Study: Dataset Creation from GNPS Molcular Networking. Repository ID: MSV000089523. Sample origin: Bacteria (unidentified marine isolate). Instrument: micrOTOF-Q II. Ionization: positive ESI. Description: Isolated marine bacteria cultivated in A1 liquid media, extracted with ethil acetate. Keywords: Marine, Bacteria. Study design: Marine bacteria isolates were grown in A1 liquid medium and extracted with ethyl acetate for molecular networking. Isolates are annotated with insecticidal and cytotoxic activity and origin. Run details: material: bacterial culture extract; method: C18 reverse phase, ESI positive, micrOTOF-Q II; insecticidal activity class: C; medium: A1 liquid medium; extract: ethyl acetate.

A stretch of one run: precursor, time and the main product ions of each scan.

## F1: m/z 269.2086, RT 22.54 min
MZ|I
97.0604|0.26
98.9820|1.00
103.0546|0.16
109.1068|0.22
115.0735|0.17
121.1009|0.17
124.0748|0.15
254.0627|0.11
269.2111|0.52

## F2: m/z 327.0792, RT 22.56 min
MZ|I
96.0464|0.01
98.9755|0.02
105.0356|0.01
106.0601|0.01
130.0530|0.01
135.0832|0.01
147.0650|0.01
152.0592|0.02
153.0713|0.01
167.0629|0.02
168.0682|0.02
266.1282|0.24
267.1340|0.04
273.2170|0.02
275.1944|0.01
280.1246|0.01
286.0960|0.01
287.0940|0.02
293.1131|0.01
294.2126|0.01
295.1211|0.02
297.1653|0.01
300.1815|0.01
309.0697|0.01
309.1537|0.01
325.2336|0.02
327.0776|1.00

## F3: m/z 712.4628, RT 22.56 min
MZ|I
91.0419|0.09
103.0641|0.08
107.0787|0.08
108.0387|0.06
149.0176|0.05
265.1319|0.10
275.1543|0.06
283.1574|0.07
293.1655|0.05
295.2079|0.06
302.2481|0.06
317.2399|0.05
327.0775|0.08
328.0862|0.07
329.2840|0.07
330.1161|0.06
331.1302|0.05
363.2362|0.06
386.2172|0.07
387.1848|0.06
398.1318|0.05
465.3293|0.05
466.2512|0.06
523.4432|0.09
558.3881|0.05
582.7264|0.06
600.4177|0.07
676.4456|0.09
678.4262|0.06
679.3224|0.06
681.3961|0.07
694.4409|0.37
695.4708|0.09
709.3873|0.11
710.5117|0.06
712.4529|1.00

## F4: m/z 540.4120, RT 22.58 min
MZ|I
97.0595|0.21
99.0776|0.29
107.0865|0.08
109.1169|0.07
110.0938|0.08
115.0778|0.25
117.0907|0.30
120.0847|0.10
129.0579|0.08
133.0297|0.08
157.1150|0.17
158.1196|0.11
160.1380|0.08
274.2089|0.08
277.1305|0.09
291.2051|0.08
292.0535|0.21
309.2173|0.07
328.0735|0.13
331.2524|0.10
333.2350|0.12
349.2698|0.09
351.2133|0.08
352.1242|0.11
367.2585|0.12
394.3200|0.08
395.2420|0.08
426.1320|0.09
446.3701|0.11
474.1881|0.11
475.2906|0.08
505.2430|0.11
523.3773|1.00
524.4100|0.18
538.2944|0.21
540.4137|0.46

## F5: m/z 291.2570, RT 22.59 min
MZ|I
91.0807|0.10
95.0782|0.33
97.1001|0.39
103.0753|0.19
116.0592|0.21
120.0756|0.28
130.0733|0.08
255.2061|0.24
260.0596|0.31
275.1398|0.35
277.1971|0.11
288.8769|0.07
289.1787|0.55
291.2604|1.00

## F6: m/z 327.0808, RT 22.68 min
MZ|I
98.9799|0.14
105.0775|0.03
111.0682|0.04
121.0965|0.04
152.0606|0.05
158.0609|0.06
165.0596|0.03
251.0367|0.03
255.0924|0.03
273.2049|0.04
279.0825|0.03
279.2216|0.01
280.8110|0.01
281.2679|0.04
283.1856|0.03
285.2094|0.03
286.1064|0.03
289.2238|0.04
291.0504|0.02
291.1932|0.04
298.1034|0.02
300.1159|0.03
307.2332|0.03
308.2375|0.04
310.1271|0.08
310.2810|0.05
319.2023|0.03
325.2533|0.04
325.4001|0.02
327.0800|1.00

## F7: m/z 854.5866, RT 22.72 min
MZ|I
271.0333|0.63
286.9128|0.68
300.8937|0.57
303.2070|0.68
311.0752|0.53
347.2348|0.60
348.1266|0.52
350.2135|0.57
381.1423|1.00
387.0166|0.75
401.2739|0.77
416.2818|0.65
430.4156|0.52
433.3078|0.55
462.0699|0.67
463.1675|0.55
470.2834|0.55
485.4018|0.57
487.4264|0.57
512.3627|0.92
531.8688|0.63
541.0828|0.52
542.1811|0.65
543.2996|0.63
559.2999|0.57
566.2576|0.65
577.4260|0.68
588.4467|0.58
600.3099|0.53
620.4018|0.52
623.1743|0.63
643.2659|0.65
712.3286|0.62
715.1030|0.58
809.5726|0.52
837.5906|0.63

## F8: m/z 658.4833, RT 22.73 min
MZ|I
101.0592|1.00
102.0629|0.18
119.0827|0.16
130.0368|0.13
252.0694|0.14
272.1506|0.16
275.1877|0.18
299.0324|0.12
310.3041|0.13
319.1034|0.14
334.2133|0.14
343.2544|0.15
350.3246|0.16
361.2478|0.25
379.1703|0.12
385.0857|0.13
390.2737|0.13
399.7504|0.13
431.3322|0.14
435.7534|0.18
439.2871|0.13
441.0718|0.15
441.2950|0.16
448.1701|0.13
453.2294|0.12
551.3419|0.14
573.2584|0.18
603.3298|0.16
625.3316|0.13
626.3518|0.17
638.4037|0.42
639.4189|0.33
641.4540|0.32
642.4343|0.23
643.4046|0.12
656.4251|0.20

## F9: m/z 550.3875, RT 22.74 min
MZ|I
107.0841|0.55
109.0955|1.00
110.0792|0.44
115.0369|0.36
126.1647|0.49
267.1665|0.49
280.1762|0.37
281.1971|0.45
296.0996|0.41
304.1736|0.38
311.1160|0.42
335.2443|0.37
338.0521|0.35
342.2578|0.38
352.1941|0.35
355.1322|0.41
369.2193|0.53
374.1383|0.36
385.1749|0.45
403.2993|0.38
413.1523|0.37
414.2286|0.47
415.1433|0.42
438.2984|0.41
441.2672|0.39
445.2695|0.54
481.2653|0.47
491.3587|0.41
503.3127|0.51
515.2872|0.39
531.4505|0.42
532.2846|0.37
533.3086|0.40
547.3300|0.65
548.3106|0.54
548.4211|0.45

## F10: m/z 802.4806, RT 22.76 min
MZ|I
109.0280|0.10
443.3349|0.23
444.3390|0.14
461.3477|1.00
462.3491|0.65
463.3493|0.10

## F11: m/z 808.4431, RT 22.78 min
MZ|I
276.2304|0.02
288.0956|0.02
299.1765|0.02
315.1766|0.02
317.2538|0.02
335.1573|0.04
336.2140|0.03
339.1753|0.03
349.1228|0.02
388.2786|0.03
410.2042|0.02
441.2772|0.02
443.3177|0.03
461.2129|0.03
484.1458|0.02
485.3279|0.04
485.4519|0.03
513.1997|0.02
513.7105|0.02
520.2205|0.02
521.3329|0.02
523.1806|0.03
534.3455|0.03
625.2072|0.03
646.3929|0.06
647.3984|0.05
648.3824|0.02
666.5584|0.03
674.4066|0.03
728.4213|0.02
745.3802|0.02
774.5223|0.04
775.3793|0.03
793.5146|0.06
794.4935|0.05
808.4338|1.00

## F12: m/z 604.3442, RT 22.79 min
MZ|I
95.0790|0.17
125.0364|0.16
259.0891|0.18
260.1363|0.16
262.1271|0.19
268.0802|0.14
276.1761|0.21
283.1873|0.15
286.2379|0.20
309.1643|0.19
313.2331|0.29
336.1264|0.14
339.2430|0.17
341.2444|0.19
343.2169|0.17
355.2641|0.14
355.3440|0.17
356.3435|0.14
373.1874|0.33
402.2421|0.16
416.0715|0.17
421.3082|0.20
424.1310|0.19
431.0472|0.14
450.2574|0.21
454.2658|0.15
463.2668|0.23
466.2271|0.15
509.4062|0.16
533.2896|0.17
545.3248|0.14
555.1738|0.14
563.0637|0.14
567.3591|0.16
602.4166|0.23
604.3376|1.00

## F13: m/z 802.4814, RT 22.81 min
MZ|I
109.0285|0.11
109.1020|0.06
443.3361|0.20
444.3396|0.10
461.3459|1.00
462.3490|0.62
463.3499|0.11

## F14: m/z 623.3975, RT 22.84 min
MZ|I
105.0610|0.06
109.0209|0.09
110.0518|0.06
116.0376|0.07
119.0445|0.09
154.0894|0.08
166.1605|0.08
262.0342|0.08
267.1675|0.14
289.2381|0.08
292.1145|0.06
304.1883|0.07
305.2569|0.08
309.2785|0.07
319.1514|0.13
327.1908|0.07
338.1060|0.08
351.2661|0.10
356.4312|0.09
387.2217|0.07
425.2927|0.09
437.2595|0.06
443.3312|1.00
444.3398|0.14
445.3289|0.13
461.3476|0.41
462.3513|0.16
464.3698|0.08
499.7212|0.07
564.3591|0.07
565.8212|0.06
587.2493|0.07
591.3515|0.07
608.1513|0.08
615.7474|0.08
621.4013|0.25

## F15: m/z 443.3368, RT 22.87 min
MZ|I
100.0687|0.59
105.0619|0.46
108.0397|0.54
109.0861|0.62
110.0495|0.55
121.1006|0.58
150.9852|0.57
253.9286|0.41
267.1230|0.54
271.2426|0.58
291.2231|0.57
291.8230|0.39
311.0390|0.39
313.1516|0.47
317.2283|0.59
323.2881|0.45
327.2932|0.37
328.1669|0.57
331.2797|0.84
339.2961|0.49
345.2795|0.54
363.0821|0.58
364.0495|0.38
373.2622|0.57
383.2552|0.31
384.2616|0.73
401.1938|0.50
409.3211|0.39
410.2731|0.51
411.3462|0.41
413.3441|0.42
426.2799|0.38
427.2636|0.53
429.2742|0.45
441.0306|0.37
441.3505|1.00

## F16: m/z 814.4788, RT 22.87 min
MZ|I
109.0218|0.17
289.2386|0.10
293.2816|0.10
294.2870|0.09
312.3086|0.10
316.1792|0.09
342.2845|0.08
344.1097|0.12
355.0860|0.10
385.2595|0.09
396.1742|0.12
401.2440|0.11
415.1683|0.12
419.2082|0.30
427.1582|0.11
427.3244|0.09
439.2962|0.10
443.3217|0.32
444.2856|0.11
461.3481|0.78
462.3503|1.00
463.3552|0.18
467.8530|0.08
468.5514|0.09
473.3443|0.19
474.3441|0.28
479.2424|0.08
504.1798|0.09
506.2601|0.10
521.1950|0.08
533.1983|0.11
644.8530|0.09
652.5673|0.08
654.5660|0.10
655.5966|0.09
800.3466|0.09

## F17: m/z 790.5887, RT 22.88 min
MZ|I
117.0873|0.12
272.0904|0.09
277.0796|0.07
288.1927|0.07
289.1414|0.09
304.0846|0.08
325.0812|0.08
330.2181|0.07
335.2159|0.10
349.2801|0.07
359.9197|0.09
399.2294|0.09
401.2539|0.11
405.7234|0.10
407.2939|0.08
408.3103|0.07
421.2832|0.07
426.2231|0.09
461.3702|0.07
484.3421|0.10
491.0591|0.07
494.3831|0.07
498.3548|0.08
610.5533|0.07
637.4188|0.09
702.1026|0.08
703.2479|0.11
736.4178|0.07
755.4563|0.08
773.4011|0.07
773.5601|0.11
774.5596|0.16
775.5580|0.17
776.5710|0.09
776.7209|0.07
790.5867|1.00

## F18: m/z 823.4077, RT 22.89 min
MZ|I
109.0996|0.36
124.0692|0.35
265.1838|0.20
313.1519|0.44
343.2702|0.28
348.1559|0.27
361.0868|0.42
367.3351|0.28
369.0684|0.51
369.2473|0.34
372.1087|0.28
391.3186|0.36
396.1259|0.35
403.2675|0.24
426.3849|0.27
457.3212|0.21
460.3719|0.33
464.0895|0.26
465.2970|0.34
470.2608|0.27
497.1428|0.30
512.3443|0.33
550.4664|0.24
551.5049|0.27
555.3246|0.26
561.3910|0.26
568.1348|0.26
600.0872|0.27
606.2120|0.29
701.4887|0.21
723.4567|0.23
726.4843|0.24
787.4271|0.24
800.8869|0.21
809.6545|0.21
823.4100|1.00

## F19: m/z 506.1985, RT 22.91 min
MZ|I
105.0661|0.07
109.1137|0.01
119.0834|0.03
120.0973|0.01
131.0820|0.04
140.1433|0.01
143.0816|0.01
149.0923|0.01
159.1217|0.01
265.1755|0.03
289.1304|0.02
297.1908|0.04
312.1969|0.01
333.9579|0.01
337.2072|0.01
343.2047|0.01
358.1529|0.01
369.2153|0.01
373.2129|0.01
393.2441|0.01
409.2256|0.02
409.3978|0.01
411.2405|0.01
411.3533|0.01
415.2451|0.01
423.2675|0.02
427.2670|0.02
429.1729|0.02
438.2774|0.02
455.2898|0.02
456.1848|0.02
488.1982|0.05
489.2052|0.02
503.4573|0.01
504.3193|0.02
506.2024|1.00

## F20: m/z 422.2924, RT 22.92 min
MZ|I
93.0645|0.06
95.0842|0.06
97.0565|0.05
105.0635|0.10
107.0835|0.19
113.0359|0.08
116.0526|0.08
117.0618|0.14
121.0290|0.06
125.0602|0.06
129.0692|0.06
133.1028|0.07
136.0587|0.06
136.1141|0.07
145.1066|0.10
147.1433|0.06
253.2035|0.05
255.2088|0.07
283.2441|0.07
283.3120|0.06
284.2730|0.09
301.2392|0.13
302.2567|0.08
304.6785|0.05
311.2311|0.36
329.2359|0.17
332.9325|0.05
343.2595|1.00
344.2662|0.24
345.2463|0.09
370.1197|0.06
374.2904|0.07
385.2666|0.12
404.2596|0.06
420.2157|0.05
420.3634|0.13

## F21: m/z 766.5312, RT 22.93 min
MZ|I
133.0859|0.08
148.0836|0.09
288.8635|0.08
319.1641|0.07
343.2516|0.16
371.2513|0.15
372.3617|0.07
384.2636|0.07
393.3021|0.08
394.1885|0.08
394.3015|0.11
404.2731|0.08
405.2971|0.11
423.3081|0.19
424.3488|0.07
426.2090|0.08
427.0861|0.08
444.2678|0.11
472.2738|0.13
482.2611|0.07
485.3122|0.07
489.1829|0.08
511.3532|0.10
534.1841|0.08
539.2944|0.08
555.3618|0.10
592.5140|0.11
599.3993|0.09
623.3171|0.08
679.5032|0.07
687.4445|0.07
748.4810|0.08
749.4988|0.21
750.5131|0.12
764.5564|0.29
766.5346|1.00

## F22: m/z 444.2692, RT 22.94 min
MZ|I
105.0695|0.04
107.0799|0.05
111.0629|0.05
115.0537|0.04
118.0638|0.04
241.0621|0.05
268.2838|0.04
273.0749|0.04
275.2204|0.04
291.2139|0.05
300.0848|0.05
306.1207|0.03
308.9708|0.05
317.1401|0.03
327.2794|0.04
333.2212|0.04
339.2547|0.04
346.3733|0.04
348.2532|0.04
357.2092|0.04
361.2737|0.07
367.2464|0.06
379.1674|0.03
383.2629|0.24
387.4145|0.04
399.2337|0.05
407.2638|0.04
408.2677|0.03
412.1837|0.04
414.3126|0.04
425.3265|0.05
429.2429|0.14
430.2401|0.08
442.1613|0.06
442.2730|0.09
444.2677|1.00

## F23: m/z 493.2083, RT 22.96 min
MZ|I
95.0808|0.58
130.0343|0.99
131.0836|0.36
133.0939|0.28
177.1045|0.29
228.0182|0.27
264.1156|0.34
270.0699|0.40
282.0471|0.28
291.2422|0.28
303.2015|0.29
305.2383|0.37
307.0799|0.40
328.3073|0.36
336.2231|1.00
336.3417|0.27
337.2141|0.51
339.1368|0.43
374.2635|0.37
394.2939|0.29
402.2503|0.29
408.1423|0.28
411.3628|0.35
413.1719|0.29
414.1818|0.32
415.1632|0.29
421.3434|0.32
427.1925|0.32
428.1923|0.61
435.0476|0.37
445.1938|0.40
446.2147|0.32
458.2362|0.30
460.3319|0.30
477.1782|0.36
491.2444|0.48

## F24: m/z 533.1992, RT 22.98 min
MZ|I
106.0649|0.01
108.0478|0.01
109.0991|0.01
110.0889|0.01
111.1040|0.01
122.0264|0.01
145.1013|0.01
264.1634|0.01
281.1766|0.01
285.3030|0.01
288.9854|0.01
300.0836|0.01
396.1509|0.01
403.8556|0.01
409.1466|0.01
421.2074|0.01
435.3665|0.01
445.1931|0.01
446.1938|0.01
447.1920|0.01
448.2038|0.01
463.1645|0.01
464.1789|0.01
465.1973|0.02
466.2156|0.02
467.2125|0.01
477.2055|0.01
487.9369|0.01
495.2045|0.09
496.2070|0.06
497.2099|0.02
530.3861|0.01
531.2885|0.01
533.1996|1.00

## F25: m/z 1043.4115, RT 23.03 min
MZ|I
533.1987|1.00
534.2042|0.33
535.1973|0.15

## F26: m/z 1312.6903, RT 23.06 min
MZ|I
109.0265|0.08
425.3245|0.04
443.3366|0.30
444.3346|0.06
461.3468|1.00
462.3517|0.28
623.4029|0.08
802.4804|1.00
803.4818|0.33
804.4898|0.07
807.4332|0.60
808.4338|0.14

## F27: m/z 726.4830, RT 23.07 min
MZ|I
100.0822|0.04
118.0674|0.05
129.0498|0.06
271.2039|0.04
309.1247|0.12
309.2564|0.04
337.1517|0.04
365.3111|0.18
383.3334|1.00
384.3388|0.30
401.3605|0.05
708.4474|0.04
709.4789|0.05
723.3872|0.05
724.4504|0.07
726.4880|0.09

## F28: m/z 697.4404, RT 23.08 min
MZ|I
105.0694|0.82
108.0811|0.13
109.0999|0.13
113.0701|0.14
145.0969|0.15
197.1582|0.15
217.1950|0.15
268.1938|0.13
271.1530|0.15
285.0265|0.17
289.2412|0.14
296.2067|0.17
297.0948|0.13
304.0929|0.14
308.2735|0.15
308.7999|0.16
311.6958|0.16
313.1791|0.13
315.1898|0.15
317.1898|0.19
330.1863|0.17
337.1834|0.22
353.2144|0.21
373.2138|0.35
401.2333|0.14
534.1979|0.20
565.6408|0.14
588.3734|0.19
636.8669|0.21
637.0498|0.13
640.4860|0.15
678.4477|1.00
679.4540|0.74
680.4563|0.29
694.4825|0.14
695.4656|0.21

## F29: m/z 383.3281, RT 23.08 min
MZ|I
58.9914|0.28
99.0783|0.30
103.0512|0.20
105.0620|0.87
117.0695|0.52
129.0695|0.39
131.0839|0.55
133.0926|0.23
135.1091|0.21
145.0938|0.50
149.1539|0.23
150.0848|0.25
267.2064|0.23
289.2439|0.19
291.2652|0.27
295.2244|0.28
297.1691|0.18
300.1197|0.67
311.1634|0.26
313.2731|0.26
314.1097|0.20
324.3140|1.00
325.1884|0.25
331.1315|0.24
343.1488|0.19
345.2374|0.36
346.2486|0.29
347.2337|0.19
348.2149|0.30
353.2314|0.22
362.2695|0.31
365.3383|0.24
366.3123|0.55
367.2314|0.19
369.2117|0.22
381.2586|0.60

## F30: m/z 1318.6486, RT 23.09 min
MZ|I
443.3395|0.04
461.3460|0.07
462.3490|0.06
807.4348|1.00
808.4377|0.48
809.4415|0.16
